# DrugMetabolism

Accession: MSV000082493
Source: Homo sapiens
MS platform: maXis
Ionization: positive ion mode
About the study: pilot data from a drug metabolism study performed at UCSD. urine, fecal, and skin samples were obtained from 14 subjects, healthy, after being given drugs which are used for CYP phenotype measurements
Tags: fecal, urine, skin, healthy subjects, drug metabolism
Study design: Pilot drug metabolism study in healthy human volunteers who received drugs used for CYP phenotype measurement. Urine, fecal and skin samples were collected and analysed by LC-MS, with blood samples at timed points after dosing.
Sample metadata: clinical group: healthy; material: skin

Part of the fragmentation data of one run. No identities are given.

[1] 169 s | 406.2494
* 80.0502 -> 17
* 87.0390 -> 16
* 89.0550 -> 67
* 102.0625 -> 9
* 124.0787 -> 28
* 131.0667 -> 12
* 133.0825 -> 100
* 134.0878 -> 10
* 155.0960 -> 46
* 168.1025 -> 8
* 177.1109 -> 46
* 199.1242 -> 7
* 211.0925 -> 8
* 217.1236 -> 7
* 221.1383 -> 13
* 235.1297 -> 7
* 257.0465 -> 7
* 258.0836 -> 15
* 267.0853 -> 15
* 310.0975 -> 8
* 311.1163 -> 8
* 404.2699 -> 7

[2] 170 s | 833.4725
* 133.0825 -> 2
* 177.1140 -> 2
* 181.0465 -> 2
* 185.0849 -> 1
* 193.1255 -> 1
* 353.1918 -> 1
* 451.2245 -> 1
* 453.2461 -> 1
* 499.1908 -> 3
* 500.2031 -> 3
* 515.2831 -> 1
* 664.4714 -> 1
* 734.3449 -> 1
* 797.2693 -> 1
* 802.3063 -> 1
* 821.6555 -> 1
* 829.4523 -> 1
* 829.5038 -> 1
* 830.4398 -> 2
* 830.5249 -> 2
* 831.2319 -> 9
* 833.4714 -> 100

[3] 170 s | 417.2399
* 89.0552 -> 100
* 109.0635 -> 19
* 125.0956 -> 16
* 133.0833 -> 57
* 144.0742 -> 57
* 166.0846 -> 32
* 187.1059 -> 19
* 188.1026 -> 48
* 221.1362 -> 22
* 225.1490 -> 17
* 232.1235 -> 16
* 245.0685 -> 63
* 247.1661 -> 18
* 261.0331 -> 19
* 263.0801 -> 32
* 267.0844 -> 18
* 283.1515 -> 18
* 308.0955 -> 17
* 347.2238 -> 17
* 415.1206 -> 18
* 415.1679 -> 54
* 415.2008 -> 32

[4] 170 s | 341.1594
* 141.0542 -> 5
* 153.0509 -> 4
* 155.0296 -> 6
* 163.0734 -> 6
* 167.0675 -> 5
* 169.0475 -> 100
* 170.0546 -> 89
* 171.0599 -> 10
* 172.0641 -> 3
* 213.0877 -> 3
* 219.0965 -> 2
* 231.1023 -> 2
* 263.1261 -> 3
* 291.1212 -> 13
* 292.1262 -> 4
* 295.1587 -> 2
* 305.1383 -> 6
* 305.1739 -> 2
* 323.1524 -> 5
* 339.1118 -> 3
* 339.1795 -> 12
* 341.1596 -> 16

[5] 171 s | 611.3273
* 89.0549 -> 14
* 131.0828 -> 2
* 133.0847 -> 9
* 177.1098 -> 5
* 195.1218 -> 5
* 266.1485 -> 2
* 287.1457 -> 3
* 297.1336 -> 2
* 307.1514 -> 3
* 325.2007 -> 5
* 337.1059 -> 6
* 349.1883 -> 2
* 351.1738 -> 2
* 365.1313 -> 5
* 367.2146 -> 3
* 600.3303 -> 6
* 600.8407 -> 6
* 608.3192 -> 24
* 608.8157 -> 10
* 609.3210 -> 9
* 609.8229 -> 4
* 611.3240 -> 100

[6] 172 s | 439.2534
* 89.0558 -> 100
* 111.0724 -> 13
* 133.0838 -> 51
* 144.0751 -> 36
* 155.0707 -> 15
* 155.0958 -> 18
* 166.0877 -> 73
* 177.1098 -> 36
* 188.1013 -> 49
* 197.1152 -> 21
* 221.1373 -> 34
* 232.1274 -> 33
* 245.1325 -> 13
* 254.1382 -> 16
* 276.1571 -> 18
* 277.1395 -> 16
* 279.1198 -> 17
* 367.2154 -> 14
* 406.1888 -> 13
* 419.1595 -> 13
* 437.1949 -> 30
* 437.2433 -> 51

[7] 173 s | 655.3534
* 89.0546 -> 6
* 133.0817 -> 4
* 177.1092 -> 4
* 305.1538 -> 2
* 325.1996 -> 2
* 337.1048 -> 9
* 338.1097 -> 3
* 339.1808 -> 3
* 341.1650 -> 2
* 351.1881 -> 2
* 353.1902 -> 2
* 369.2246 -> 2
* 395.1722 -> 2
* 644.3541 -> 6
* 644.8608 -> 7
* 645.3683 -> 2
* 652.3423 -> 29
* 652.8441 -> 16
* 653.2444 -> 5
* 653.3463 -> 15
* 653.8377 -> 3
* 655.3491 -> 100

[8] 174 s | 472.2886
* 80.0481 -> 14
* 89.0556 -> 77
* 102.0647 -> 21
* 124.0762 -> 20
* 131.0711 -> 13
* 133.0823 -> 100
* 146.0956 -> 10
* 155.0972 -> 31
* 168.1057 -> 12
* 177.1111 -> 72
* 178.1132 -> 8
* 188.1004 -> 8
* 199.1237 -> 10
* 221.1370 -> 20
* 233.0757 -> 8
* 243.1430 -> 10
* 261.1163 -> 8
* 461.2589 -> 11
* 469.2708 -> 28
* 470.2398 -> 9
* 470.2800 -> 14
* 470.7499 -> 8

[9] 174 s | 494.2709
* 89.0547 -> 4
* 125.0559 -> 2
* 133.0778 -> 1
* 151.0374 -> 37
* 152.0383 -> 2
* 169.0473 -> 7
* 177.1125 -> 2
* 185.0800 -> 11
* 221.1412 -> 2
* 232.1338 -> 2
* 251.1246 -> 1
* 253.0748 -> 2
* 254.1416 -> 1
* 275.0905 -> 2
* 283.1502 -> 9
* 293.1447 -> 2
* 295.0822 -> 5
* 313.0925 -> 10
* 491.2570 -> 9
* 491.7657 -> 4
* 492.2561 -> 6
* 494.2708 -> 100

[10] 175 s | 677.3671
* 89.0557 -> 4
* 131.0677 -> 3
* 133.0844 -> 9
* 177.1083 -> 7
* 287.1494 -> 2
* 327.1916 -> 2
* 337.1043 -> 10
* 349.1630 -> 2
* 351.1803 -> 5
* 363.1766 -> 2
* 365.1381 -> 13
* 365.1964 -> 2
* 366.1402 -> 3
* 367.2074 -> 3
* 463.2487 -> 2
* 519.2319 -> 2
* 666.3688 -> 11
* 666.8818 -> 6
* 674.3545 -> 23
* 674.8620 -> 13
* 675.3804 -> 6
* 677.3651 -> 100

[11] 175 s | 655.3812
* 89.0548 -> 43
* 133.0831 -> 75
* 221.1375 -> 28
* 325.2013 -> 21
* 327.1993 -> 24
* 331.1797 -> 22
* 337.1047 -> 74
* 337.2003 -> 22
* 338.1105 -> 100
* 339.1057 -> 27
* 339.1406 -> 24
* 339.1789 -> 38
* 351.1673 -> 29
* 351.1967 -> 22
* 363.1729 -> 20
* 367.2072 -> 32
* 375.2102 -> 27
* 644.3588 -> 24
* 644.8670 -> 21
* 652.3482 -> 36
* 652.8390 -> 32
* 653.3428 -> 53

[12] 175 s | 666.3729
* 89.0560 -> 26
* 133.0843 -> 41
* 201.1250 -> 19
* 321.1659 -> 20
* 325.1967 -> 37
* 337.1098 -> 25
* 337.1622 -> 14
* 349.1627 -> 34
* 351.1766 -> 100
* 351.2142 -> 22
* 352.1827 -> 25
* 353.1557 -> 26
* 353.1942 -> 32
* 365.1906 -> 17
* 367.2096 -> 33
* 393.2010 -> 17
* 407.1566 -> 17
* 481.2539 -> 18
* 570.3049 -> 14
* 655.8782 -> 16
* 663.3222 -> 17
* 666.3743 -> 43

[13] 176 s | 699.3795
* 87.0386 -> 4
* 89.0555 -> 5
* 133.0824 -> 9
* 177.1057 -> 4
* 195.1199 -> 3
* 221.1432 -> 4
* 247.1435 -> 2
* 255.1460 -> 2
* 277.0755 -> 2
* 297.1823 -> 2
* 299.1870 -> 2
* 338.1951 -> 2
* 367.2108 -> 3
* 456.1650 -> 2
* 493.1743 -> 5
* 688.3864 -> 5
* 688.8882 -> 6
* 696.3782 -> 18
* 696.8714 -> 16
* 697.3796 -> 8
* 697.8572 -> 2
* 699.3753 -> 100

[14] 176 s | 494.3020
* 89.0561 -> 100
* 123.0419 -> 14
* 133.0844 -> 76
* 149.0575 -> 16
* 151.0381 -> 18
* 155.0994 -> 38
* 177.1091 -> 29
* 185.0805 -> 19
* 190.1261 -> 17
* 193.0788 -> 16
* 199.1240 -> 34
* 233.0781 -> 43
* 267.1221 -> 13
* 281.1340 -> 60
* 283.0861 -> 14
* 283.1495 -> 60
* 284.1537 -> 15
* 285.0765 -> 13
* 301.0967 -> 58
* 303.0330 -> 36
* 305.0281 -> 16
* 491.2659 -> 13

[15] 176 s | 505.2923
* 89.0560 -> 33
* 133.0838 -> 31
* 144.0762 -> 25
* 166.0898 -> 27
* 177.1089 -> 38
* 188.0981 -> 24
* 210.1153 -> 44
* 233.0760 -> 66
* 254.1430 -> 26
* 267.0571 -> 23
* 285.0642 -> 44
* 293.1342 -> 59
* 295.0477 -> 100
* 295.1458 -> 20
* 296.0569 -> 21
* 299.0536 -> 22
* 313.0574 -> 93
* 314.0650 -> 21
* 317.0644 -> 28
* 459.1301 -> 43
* 503.2276 -> 25
* 505.2941 -> 20

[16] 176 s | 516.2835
* 89.0550 -> 12
* 133.0826 -> 21
* 137.0966 -> 4
* 144.0742 -> 4
* 146.0892 -> 4
* 149.0575 -> 4
* 151.1097 -> 4
* 155.0968 -> 7
* 177.1102 -> 20
* 191.1424 -> 14
* 193.1603 -> 6
* 199.1235 -> 9
* 209.1518 -> 28
* 210.1582 -> 8
* 211.1635 -> 8
* 221.1402 -> 5
* 233.0783 -> 13
* 303.1214 -> 5
* 305.1355 -> 7
* 307.1522 -> 14
* 505.2946 -> 6
* 516.2831 -> 100

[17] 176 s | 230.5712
* 105.0295 -> 100
* 106.0318 -> 10
* 118.9959 -> 5
* 145.0163 -> 7
* 149.0574 -> 30
* 150.0612 -> 10
* 160.9887 -> 6
* 163.0265 -> 13
* 164.0267 -> 2
* 165.9930 -> 2
* 178.9993 -> 22
* 181.0358 -> 17
* 197.0107 -> 38
* 198.0154 -> 5
* 199.0055 -> 2
* 202.0133 -> 3
* 207.0537 -> 18
* 208.0639 -> 2
* 212.0998 -> 2
* 213.1029 -> 2
* 215.0218 -> 47
* 225.0619 -> 16

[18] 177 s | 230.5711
* 83.0802 -> 3
* 97.0607 -> 3
* 105.0301 -> 100
* 106.0329 -> 11
* 125.0908 -> 3
* 137.0939 -> 5
* 145.0166 -> 8
* 149.0569 -> 23
* 150.0618 -> 15
* 160.9881 -> 10
* 163.0249 -> 15
* 167.1059 -> 4
* 171.0986 -> 4
* 179.0023 -> 8
* 181.0353 -> 15
* 189.1102 -> 5
* 197.0112 -> 32
* 207.0520 -> 15
* 209.0610 -> 4
* 212.0933 -> 6
* 215.0223 -> 65
* 225.0634 -> 28

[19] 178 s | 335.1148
* 105.0286 -> 8
* 149.0587 -> 1
* 163.0248 -> 1
* 179.0015 -> 2
* 181.0370 -> 1
* 197.0114 -> 1
* 207.0550 -> 3
* 215.0223 -> 4
* 225.0590 -> 1
* 230.0692 -> 100
* 231.0729 -> 6
* 249.0388 -> 1
* 267.0543 -> 5
* 285.0666 -> 5
* 333.1263 -> 1
* 333.1681 -> 1

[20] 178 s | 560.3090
* 89.0548 -> 5
* 133.0826 -> 8
* 177.1121 -> 5
* 210.1140 -> 2
* 221.1360 -> 6
* 233.0791 -> 5
* 243.1478 -> 2
* 276.1561 -> 2
* 347.1540 -> 2
* 349.1641 -> 7
* 350.1599 -> 4
* 351.1770 -> 16
* 352.1822 -> 3
* 365.0251 -> 3
* 549.3148 -> 3
* 549.8215 -> 5
* 557.3008 -> 11
* 557.7992 -> 3
* 557.8394 -> 3
* 558.2903 -> 2
* 558.3411 -> 2
* 560.3108 -> 100

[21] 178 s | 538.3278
* 89.0556 -> 51
* 133.0834 -> 100
* 151.0332 -> 13
* 155.0970 -> 9
* 164.1029 -> 10
* 177.1102 -> 41
* 199.1215 -> 13
* 207.0572 -> 10
* 211.0871 -> 8
* 221.1412 -> 34
* 230.0681 -> 25
* 233.0799 -> 13
* 265.1661 -> 11
* 279.1203 -> 10
* 313.0977 -> 12
* 327.0742 -> 9
* 327.2006 -> 10
* 333.1248 -> 9
* 415.2570 -> 9
* 535.2864 -> 14
* 536.2485 -> 9
* 536.2985 -> 11

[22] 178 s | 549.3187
* 89.0544 -> 5
* 133.0825 -> 6
* 144.0732 -> 5
* 166.0855 -> 3
* 177.1099 -> 3
* 188.0983 -> 2
* 199.1256 -> 3
* 210.1164 -> 3
* 221.1390 -> 4
* 232.1298 -> 3
* 233.0774 -> 11
* 254.1437 -> 2
* 335.1887 -> 2
* 337.1045 -> 100
* 337.1613 -> 4
* 337.2057 -> 3
* 338.1096 -> 21
* 339.1151 -> 3
* 339.1763 -> 2
* 546.2926 -> 4
* 547.2914 -> 6
* 547.6258 -> 3

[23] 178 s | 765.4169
* 89.0559 -> 8
* 133.0828 -> 11
* 147.0759 -> 6
* 161.0902 -> 7
* 199.0845 -> 6
* 211.0964 -> 5
* 341.2108 -> 6
* 365.1896 -> 9
* 367.2175 -> 6
* 387.1403 -> 6
* 393.2113 -> 6
* 407.2044 -> 6
* 421.1833 -> 5
* 435.2403 -> 12
* 451.1962 -> 6
* 451.2618 -> 6
* 670.7757 -> 6
* 754.4208 -> 6
* 762.4023 -> 14
* 762.9121 -> 16
* 763.4101 -> 13
* 765.4147 -> 100

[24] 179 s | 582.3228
* 89.0569 -> 4
* 133.0831 -> 8
* 144.0751 -> 4
* 155.0989 -> 3
* 177.1110 -> 2
* 184.0729 -> 3
* 210.1151 -> 2
* 221.1420 -> 2
* 232.1297 -> 2
* 243.1493 -> 3
* 254.1463 -> 3
* 267.1534 -> 4
* 268.1606 -> 2
* 337.1095 -> 5
* 351.1721 -> 2
* 571.3250 -> 5
* 579.3147 -> 9
* 579.8187 -> 6
* 579.8478 -> 5
* 580.3163 -> 7
* 580.8060 -> 2
* 582.3226 -> 100

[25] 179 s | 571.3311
* 89.0545 -> 86
* 133.0834 -> 100
* 144.0747 -> 41
* 146.0926 -> 22
* 166.0885 -> 49
* 177.1119 -> 38
* 181.0476 -> 23
* 184.0747 -> 73
* 188.1038 -> 20
* 210.1128 -> 41
* 221.1400 -> 26
* 232.1272 -> 26
* 254.1411 -> 62
* 291.1263 -> 16
* 337.1087 -> 26
* 361.1591 -> 17
* 365.1342 -> 99
* 365.1939 -> 19
* 399.1516 -> 19
* 411.1849 -> 17
* 568.3126 -> 34
* 569.3320 -> 70

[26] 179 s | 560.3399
* 89.0542 -> 71
* 102.0637 -> 18
* 131.0679 -> 15
* 133.0823 -> 100
* 143.1035 -> 13
* 151.0361 -> 15
* 155.0962 -> 57
* 165.1271 -> 15
* 177.1103 -> 48
* 199.1231 -> 26
* 221.1369 -> 14
* 243.1561 -> 11
* 289.1376 -> 14
* 337.1066 -> 68
* 338.1107 -> 15
* 347.1530 -> 12
* 349.1627 -> 12
* 351.1401 -> 11
* 351.1791 -> 60
* 351.2123 -> 25
* 557.8170 -> 17
* 558.2848 -> 17

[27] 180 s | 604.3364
* 89.0568 -> 2
* 133.0847 -> 3
* 144.0759 -> 2
* 166.0843 -> 1
* 177.1123 -> 3
* 179.1220 -> 2
* 188.1001 -> 2
* 210.1139 -> 3
* 232.1375 -> 2
* 289.1474 -> 1
* 335.1813 -> 3
* 337.1061 -> 4
* 349.1623 -> 2
* 365.1443 -> 2
* 391.1715 -> 2
* 593.3419 -> 2
* 593.8381 -> 3
* 601.2527 -> 2
* 601.3239 -> 6
* 601.8505 -> 4
* 602.3571 -> 5
* 604.3349 -> 100

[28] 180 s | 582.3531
* 87.0418 -> 14
* 89.0557 -> 69
* 124.0776 -> 22
* 133.0825 -> 100
* 155.1009 -> 16
* 177.1100 -> 78
* 188.0984 -> 17
* 193.0831 -> 18
* 199.1264 -> 21
* 210.1134 -> 18
* 221.1397 -> 76
* 243.1479 -> 30
* 265.1375 -> 19
* 267.1559 -> 25
* 268.0784 -> 36
* 297.1389 -> 14
* 297.1682 -> 15
* 337.1071 -> 32
* 579.2828 -> 20
* 579.3157 -> 23
* 580.3138 -> 23
* 580.3403 -> 18

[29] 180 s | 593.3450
* 89.0558 -> 52
* 133.0840 -> 100
* 144.0735 -> 31
* 166.0901 -> 36
* 177.1107 -> 38
* 188.1028 -> 41
* 210.1144 -> 30
* 232.1305 -> 56
* 276.1578 -> 23
* 279.1241 -> 15
* 281.1680 -> 21
* 298.1725 -> 20
* 307.1715 -> 15
* 323.1516 -> 16
* 335.1822 -> 15
* 337.1049 -> 21
* 351.1799 -> 43
* 365.1339 -> 21
* 381.2254 -> 15
* 577.3192 -> 15
* 589.8128 -> 22
* 591.3027 -> 33

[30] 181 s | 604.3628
* 89.0562 -> 75
* 102.0640 -> 11
* 124.0745 -> 16
* 131.0668 -> 9
* 133.0823 -> 100
* 146.0917 -> 11
* 155.0962 -> 14
* 159.0995 -> 10
* 168.1056 -> 14
* 177.1117 -> 64
* 188.1051 -> 11
* 199.1220 -> 27
* 204.0988 -> 10
* 219.1204 -> 10
* 221.1372 -> 53
* 243.1526 -> 12
* 265.1642 -> 18
* 351.1805 -> 14
* 379.1709 -> 11
* 391.1847 -> 10
* 593.3422 -> 9
* 601.8450 -> 17

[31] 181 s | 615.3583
* 89.0559 -> 85
* 133.0830 -> 100
* 144.0759 -> 45
* 155.1009 -> 17
* 166.0880 -> 23
* 175.0948 -> 18
* 177.1121 -> 58
* 188.1012 -> 64
* 210.1180 -> 41
* 221.1375 -> 42
* 232.1308 -> 51
* 254.1385 -> 35
* 276.1578 -> 16
* 277.1066 -> 18
* 305.1346 -> 19
* 335.1853 -> 18
* 342.2032 -> 19
* 612.3255 -> 31
* 613.2417 -> 18
* 613.2978 -> 18
* 613.3390 -> 50
* 615.3605 -> 19

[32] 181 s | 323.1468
* 93.0654 -> 4
* 99.0390 -> 5
* 105.0664 -> 4
* 113.0571 -> 6
* 125.0550 -> 6
* 174.0860 -> 4
* 179.1065 -> 5
* 183.1023 -> 5
* 209.0387 -> 4
* 223.0817 -> 4
* 223.1289 -> 4
* 227.1030 -> 4
* 240.0941 -> 4
* 249.1881 -> 5
* 262.1478 -> 4
* 277.1086 -> 6
* 289.1391 -> 6
* 304.1573 -> 7
* 305.1260 -> 4
* 321.1227 -> 8
* 321.1620 -> 16
* 323.1447 -> 100

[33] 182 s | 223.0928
* 95.0791 -> 6
* 99.0034 -> 7
* 99.0393 -> 10
* 107.0648 -> 6
* 107.0810 -> 9
* 113.0554 -> 10
* 137.0948 -> 6
* 139.0719 -> 10
* 162.0969 -> 7
* 164.0242 -> 5
* 177.1064 -> 6
* 177.9537 -> 5
* 189.0662 -> 6
* 189.0854 -> 5
* 195.1174 -> 7
* 197.0990 -> 5
* 206.1193 -> 5
* 207.1370 -> 11
* 212.0679 -> 5
* 213.1136 -> 6
* 214.0984 -> 6
* 223.0919 -> 100

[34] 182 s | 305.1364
* 81.0638 -> 2
* 121.0796 -> 2
* 125.0940 -> 3
* 135.0984 -> 2
* 143.0583 -> 2
* 159.0792 -> 2
* 159.1199 -> 2
* 163.1081 -> 2
* 165.0937 -> 2
* 182.0776 -> 2
* 183.1348 -> 2
* 187.1056 -> 2
* 193.0847 -> 3
* 230.1705 -> 2
* 244.1288 -> 2
* 250.1410 -> 2
* 251.0797 -> 2
* 265.1375 -> 3
* 289.1991 -> 2
* 303.1169 -> 3
* 303.1437 -> 2
* 305.1342 -> 100

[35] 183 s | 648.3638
* 89.0541 -> 21
* 124.0737 -> 5
* 133.0831 -> 46
* 134.0872 -> 5
* 146.0919 -> 6
* 155.0959 -> 6
* 177.1089 -> 25
* 210.1150 -> 7
* 221.1392 -> 12
* 287.1794 -> 9
* 305.1390 -> 15
* 335.1847 -> 5
* 337.1038 -> 73
* 337.1513 -> 6
* 338.1055 -> 8
* 349.1712 -> 5
* 443.1976 -> 10
* 567.3120 -> 5
* 645.2819 -> 6
* 645.8783 -> 11
* 646.3818 -> 11
* 648.3635 -> 100

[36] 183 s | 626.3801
* 89.0544 -> 4
* 133.0826 -> 12
* 155.0965 -> 3
* 166.0887 -> 3
* 177.1091 -> 5
* 221.1366 -> 7
* 243.1490 -> 3
* 337.1004 -> 5
* 365.1320 -> 3
* 393.9739 -> 3
* 456.9890 -> 3
* 478.9935 -> 3
* 540.0018 -> 3
* 541.0073 -> 5
* 542.0057 -> 4
* 559.0266 -> 3
* 622.0251 -> 6
* 623.0320 -> 100
* 623.1112 -> 4
* 623.3194 -> 4
* 623.8517 -> 3
* 624.0341 -> 29

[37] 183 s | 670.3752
* 89.0566 -> 7
* 133.0823 -> 14
* 144.0725 -> 3
* 163.0733 -> 12
* 166.0885 -> 3
* 175.0970 -> 3
* 177.0915 -> 9
* 177.1109 -> 18
* 195.0999 -> 3
* 221.1182 -> 6
* 221.1375 -> 6
* 232.1300 -> 3
* 243.1456 -> 3
* 265.1656 -> 3
* 276.1480 -> 3
* 365.1918 -> 2
* 659.3913 -> 3
* 659.8856 -> 3
* 667.3823 -> 5
* 667.8896 -> 12
* 668.3984 -> 8
* 670.3766 -> 100

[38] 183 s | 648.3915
* 79.0472 -> 7
* 89.0555 -> 21
* 124.0777 -> 12
* 133.0834 -> 33
* 155.0954 -> 12
* 168.1046 -> 7
* 177.1100 -> 23
* 221.1367 -> 18
* 221.1611 -> 8
* 247.1380 -> 8
* 307.1570 -> 8
* 335.1864 -> 8
* 337.1052 -> 100
* 337.1946 -> 6
* 338.1082 -> 17
* 347.2047 -> 7
* 365.1925 -> 15
* 443.1992 -> 7
* 455.2050 -> 7
* 645.3391 -> 9
* 645.8547 -> 9
* 646.3882 -> 10

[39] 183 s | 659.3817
* 89.0544 -> 16
* 107.0480 -> 16
* 121.0630 -> 10
* 133.0818 -> 19
* 166.0874 -> 10
* 177.0946 -> 12
* 181.0476 -> 100
* 182.0476 -> 9
* 187.1117 -> 10
* 199.0606 -> 9
* 199.1254 -> 7
* 209.1184 -> 10
* 210.1087 -> 10
* 214.1047 -> 7
* 221.1379 -> 7
* 265.1591 -> 6
* 281.1532 -> 18
* 343.1026 -> 33
* 344.1043 -> 11
* 349.1620 -> 6
* 655.8508 -> 7
* 656.9056 -> 7

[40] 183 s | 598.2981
* 81.0299 -> 8
* 89.0577 -> 10
* 107.0454 -> 11
* 121.0263 -> 15
* 167.0690 -> 8
* 181.0521 -> 11
* 184.0729 -> 77
* 191.0678 -> 9
* 281.1685 -> 9
* 283.0874 -> 12
* 285.0210 -> 9
* 307.1486 -> 11
* 328.0946 -> 9
* 337.1072 -> 14
* 349.1727 -> 8
* 355.1593 -> 9
* 371.1125 -> 9
* 579.3530 -> 9
* 595.2986 -> 32
* 595.3370 -> 37
* 596.3500 -> 28
* 598.2991 -> 100

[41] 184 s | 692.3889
* 89.0562 -> 4
* 133.0846 -> 7
* 134.0878 -> 4
* 144.0729 -> 3
* 155.0973 -> 5
* 166.0897 -> 4
* 177.1105 -> 7
* 210.1136 -> 5
* 221.1336 -> 5
* 265.1640 -> 4
* 363.1749 -> 3
* 365.1392 -> 3
* 365.1937 -> 3
* 371.2096 -> 3
* 377.1512 -> 3
* 377.1957 -> 3
* 381.1953 -> 4
* 467.2547 -> 3
* 689.3908 -> 3
* 689.9079 -> 11
* 690.4254 -> 4
* 692.3888 -> 100

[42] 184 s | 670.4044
* 89.0542 -> 21
* 124.0802 -> 17
* 133.0847 -> 51
* 155.0949 -> 24
* 163.0756 -> 15
* 175.1109 -> 15
* 177.0884 -> 26
* 177.1091 -> 30
* 199.1256 -> 32
* 221.1172 -> 100
* 311.2101 -> 14
* 313.1876 -> 16
* 337.1054 -> 19
* 339.1768 -> 15
* 352.2148 -> 16
* 353.1865 -> 16
* 427.2531 -> 14
* 510.2187 -> 15
* 667.3318 -> 17
* 667.3688 -> 33
* 668.3396 -> 17
* 668.4137 -> 50

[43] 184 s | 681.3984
* 83.0409 -> 21
* 89.0552 -> 24
* 127.0743 -> 10
* 133.0834 -> 18
* 188.1059 -> 27
* 254.1438 -> 18
* 276.1537 -> 15
* 337.0987 -> 56
* 338.1041 -> 18
* 363.2141 -> 11
* 365.1371 -> 100
* 365.1936 -> 18
* 366.1458 -> 29
* 366.2012 -> 12
* 367.1744 -> 21
* 367.2116 -> 20
* 381.1229 -> 14
* 541.9927 -> 11
* 647.3350 -> 14
* 677.8715 -> 14
* 679.3544 -> 15
* 681.4047 -> 15

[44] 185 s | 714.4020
* 89.0534 -> 6
* 133.0819 -> 11
* 155.0950 -> 4
* 177.1100 -> 6
* 188.1007 -> 3
* 199.1272 -> 3
* 203.1300 -> 2
* 221.1394 -> 4
* 243.1553 -> 2
* 265.1659 -> 4
* 273.1643 -> 2
* 298.1718 -> 3
* 349.2024 -> 2
* 353.2119 -> 3
* 383.2106 -> 4
* 397.2472 -> 2
* 545.1788 -> 2
* 703.4099 -> 3
* 711.3934 -> 3
* 711.9177 -> 11
* 712.4229 -> 10
* 714.4025 -> 100

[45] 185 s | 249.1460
* 109.0980 -> 6
* 165.0429 -> 5
* 167.0180 -> 4
* 170.0779 -> 5
* 177.0456 -> 5
* 183.0839 -> 5
* 188.1387 -> 3
* 191.1047 -> 6
* 191.1381 -> 3
* 194.0919 -> 5
* 197.0060 -> 5
* 207.0807 -> 6
* 209.1284 -> 5
* 213.0951 -> 4
* 218.1089 -> 3
* 228.0551 -> 4
* 230.1037 -> 4
* 231.1836 -> 3
* 233.1223 -> 3
* 243.0974 -> 6
* 245.1265 -> 4
* 249.1424 -> 100

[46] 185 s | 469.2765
* 89.0550 -> 23
* 102.0611 -> 9
* 111.0675 -> 8
* 124.0798 -> 11
* 133.0828 -> 20
* 146.0935 -> 10
* 155.1006 -> 14
* 166.0863 -> 14
* 177.1123 -> 23
* 188.1025 -> 18
* 199.1225 -> 9
* 221.1410 -> 9
* 265.1570 -> 10
* 269.1383 -> 8
* 285.0179 -> 11
* 309.1714 -> 10
* 409.2235 -> 10
* 411.2363 -> 9
* 437.2347 -> 11
* 466.2411 -> 17
* 467.1727 -> 21
* 467.2551 -> 100

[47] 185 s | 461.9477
* 80.0503 -> 21
* 89.0559 -> 100
* 99.0391 -> 11
* 102.0637 -> 46
* 124.0806 -> 26
* 133.0827 -> 79
* 146.0926 -> 10
* 155.1012 -> 21
* 168.1062 -> 14
* 177.1092 -> 16
* 199.1284 -> 12
* 213.0447 -> 11
* 221.1345 -> 11
* 227.1253 -> 14
* 233.0755 -> 16
* 235.7963 -> 12
* 243.1540 -> 10
* 275.1350 -> 11
* 291.1242 -> 10
* 307.1967 -> 11
* 313.1010 -> 11
* 459.2404 -> 10

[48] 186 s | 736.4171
* 81.0273 -> 5
* 124.0769 -> 4
* 133.0832 -> 14
* 144.0773 -> 4
* 151.0726 -> 4
* 177.1116 -> 11
* 181.0472 -> 3
* 210.1119 -> 3
* 221.1410 -> 4
* 263.1680 -> 3
* 265.1637 -> 5
* 367.2098 -> 3
* 391.2126 -> 5
* 405.1916 -> 4
* 423.2421 -> 4
* 451.2295 -> 3
* 560.3429 -> 4
* 605.3596 -> 4
* 733.4129 -> 3
* 733.9413 -> 7
* 734.4415 -> 11
* 736.4147 -> 100

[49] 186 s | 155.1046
* 85.0229 -> 14
* 93.0669 -> 11
* 95.0452 -> 6
* 95.0820 -> 42
* 99.0392 -> 4
* 99.0787 -> 9
* 101.0565 -> 9
* 104.0322 -> 2
* 109.0969 -> 24
* 110.1012 -> 2
* 113.0554 -> 12
* 113.9575 -> 2
* 119.0807 -> 20
* 120.0835 -> 5
* 122.0434 -> 2
* 127.1072 -> 10
* 131.9723 -> 3
* 137.0924 -> 23
* 138.1001 -> 4
* 139.1039 -> 2
* 149.0665 -> 3
* 155.1054 -> 100

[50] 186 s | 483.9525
* 89.0556 -> 100
* 102.0637 -> 40
* 133.0822 -> 84
* 134.0886 -> 27
* 144.0759 -> 18
* 155.0992 -> 18
* 166.0894 -> 20
* 175.0996 -> 20
* 177.1125 -> 49
* 188.1001 -> 18
* 199.1214 -> 20
* 210.1068 -> 40
* 221.1427 -> 23
* 233.0761 -> 27
* 261.1078 -> 27
* 265.1592 -> 20
* 267.1546 -> 23
* 335.1859 -> 25
* 481.2426 -> 100
* 481.2771 -> 65
* 482.2545 -> 45
* 482.2680 -> 49

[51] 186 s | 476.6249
* 80.0478 -> 16
* 89.0545 -> 93
* 102.0630 -> 44
* 124.0777 -> 49
* 133.0823 -> 100
* 142.0919 -> 24
* 153.0904 -> 17
* 155.0973 -> 24
* 177.1105 -> 98
* 179.0647 -> 16
* 199.1216 -> 14
* 227.1331 -> 24
* 249.1439 -> 38
* 265.1363 -> 30
* 267.1225 -> 14
* 267.1509 -> 15
* 441.2012 -> 14
* 459.2115 -> 15
* 459.2706 -> 22
* 461.2494 -> 16
* 474.2186 -> 14
* 474.2610 -> 16

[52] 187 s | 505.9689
* 80.0500 -> 19
* 87.0400 -> 8
* 89.0553 -> 73
* 102.0632 -> 35
* 111.0677 -> 5
* 124.0788 -> 43
* 133.0829 -> 100
* 144.0765 -> 6
* 146.0913 -> 23
* 155.0971 -> 42
* 164.0983 -> 6
* 166.0916 -> 8
* 177.1106 -> 57
* 178.1143 -> 7
* 188.1010 -> 11
* 199.1231 -> 19
* 221.1375 -> 22
* 243.1513 -> 6
* 249.1359 -> 5
* 327.2074 -> 6
* 503.2180 -> 7
* 503.2566 -> 8

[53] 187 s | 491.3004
* 80.0511 -> 32
* 89.0551 -> 64
* 90.0588 -> 14
* 102.0651 -> 40
* 124.0783 -> 28
* 131.0663 -> 16
* 133.0835 -> 100
* 146.0975 -> 11
* 155.0962 -> 49
* 177.1105 -> 74
* 188.1081 -> 11
* 199.1259 -> 11
* 207.1338 -> 10
* 213.1108 -> 12
* 221.1361 -> 10
* 228.1266 -> 11
* 247.1052 -> 11
* 249.1449 -> 10
* 267.1533 -> 16
* 313.2170 -> 15
* 438.2347 -> 11
* 489.2500 -> 31

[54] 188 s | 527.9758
* 80.0502 -> 8
* 87.0392 -> 14
* 89.0552 -> 70
* 102.0650 -> 10
* 111.0680 -> 8
* 124.0776 -> 16
* 133.0829 -> 100
* 144.0738 -> 30
* 146.0909 -> 20
* 166.0871 -> 39
* 177.1104 -> 53
* 188.1012 -> 36
* 199.1243 -> 11
* 210.1159 -> 17
* 221.1363 -> 19
* 232.1288 -> 16
* 243.1522 -> 7
* 245.1393 -> 7
* 437.2322 -> 7
* 525.2990 -> 18
* 525.9510 -> 35
* 526.2877 -> 31

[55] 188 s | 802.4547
* 125.0912 -> 1
* 133.0843 -> 2
* 151.0745 -> 2
* 183.1327 -> 2
* 184.1189 -> 2
* 210.1106 -> 2
* 213.1286 -> 1
* 215.1353 -> 2
* 343.1975 -> 2
* 347.2047 -> 2
* 351.2121 -> 2
* 391.2097 -> 3
* 422.2595 -> 2
* 437.2505 -> 3
* 475.2289 -> 2
* 523.2064 -> 2
* 687.3431 -> 2
* 791.4602 -> 2
* 799.9741 -> 9
* 800.3624 -> 2
* 800.4757 -> 6
* 802.4535 -> 100

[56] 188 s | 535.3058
* 80.0504 -> 21
* 89.0553 -> 63
* 102.0633 -> 27
* 124.0770 -> 39
* 133.0835 -> 100
* 134.0883 -> 13
* 135.0889 -> 7
* 144.0720 -> 11
* 146.0930 -> 9
* 155.0991 -> 26
* 166.0881 -> 32
* 177.1111 -> 66
* 178.1137 -> 13
* 188.1016 -> 27
* 199.1274 -> 17
* 210.1143 -> 11
* 221.1387 -> 23
* 232.1312 -> 12
* 235.7923 -> 8
* 254.1390 -> 8
* 337.1013 -> 8
* 533.2704 -> 10

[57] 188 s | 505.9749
* 87.0379 -> 14
* 89.0555 -> 100
* 102.0633 -> 31
* 124.0798 -> 36
* 133.0826 -> 84
* 146.0922 -> 13
* 155.0987 -> 44
* 164.1078 -> 11
* 175.0921 -> 8
* 177.1101 -> 72
* 178.1187 -> 9
* 199.1229 -> 29
* 221.1321 -> 14
* 223.0845 -> 9
* 243.1570 -> 9
* 279.1607 -> 14
* 307.1516 -> 9
* 327.0781 -> 8
* 489.2818 -> 12
* 503.2222 -> 19
* 503.3064 -> 11
* 504.3065 -> 10

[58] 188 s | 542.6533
* 80.0508 -> 13
* 87.0391 -> 19
* 89.0547 -> 77
* 102.0639 -> 41
* 124.0773 -> 30
* 133.0831 -> 100
* 144.0753 -> 52
* 146.0887 -> 16
* 155.0964 -> 27
* 166.0891 -> 42
* 177.1112 -> 37
* 188.1029 -> 43
* 210.1145 -> 19
* 221.1372 -> 25
* 232.1298 -> 14
* 254.1475 -> 18
* 265.1619 -> 13
* 283.1714 -> 12
* 337.1048 -> 24
* 525.2915 -> 14
* 540.6271 -> 26
* 540.9627 -> 28

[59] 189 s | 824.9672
* 89.0560 -> 6
* 133.0830 -> 9
* 144.0773 -> 5
* 177.1070 -> 3
* 199.1261 -> 3
* 265.1639 -> 4
* 387.2432 -> 3
* 407.2024 -> 3
* 415.2596 -> 3
* 421.2658 -> 3
* 449.2114 -> 3
* 451.2634 -> 5
* 453.2864 -> 3
* 575.9605 -> 3
* 617.3470 -> 3
* 726.7486 -> 3
* 789.2302 -> 3
* 821.4567 -> 4
* 821.9832 -> 8
* 822.4953 -> 8
* 822.9913 -> 6
* 824.9684 -> 100

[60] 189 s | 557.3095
* 89.0550 -> 58
* 102.0622 -> 11
* 124.0764 -> 20
* 133.0834 -> 57
* 144.0743 -> 36
* 146.0928 -> 21
* 155.0969 -> 14
* 166.0886 -> 25
* 175.0969 -> 9
* 177.1121 -> 40
* 188.1014 -> 37
* 199.1252 -> 19
* 210.1152 -> 16
* 221.1396 -> 26
* 232.1295 -> 12
* 243.1506 -> 8
* 254.1416 -> 8
* 265.1642 -> 9
* 393.2010 -> 9
* 555.3038 -> 31
* 555.6384 -> 32
* 557.3090 -> 100
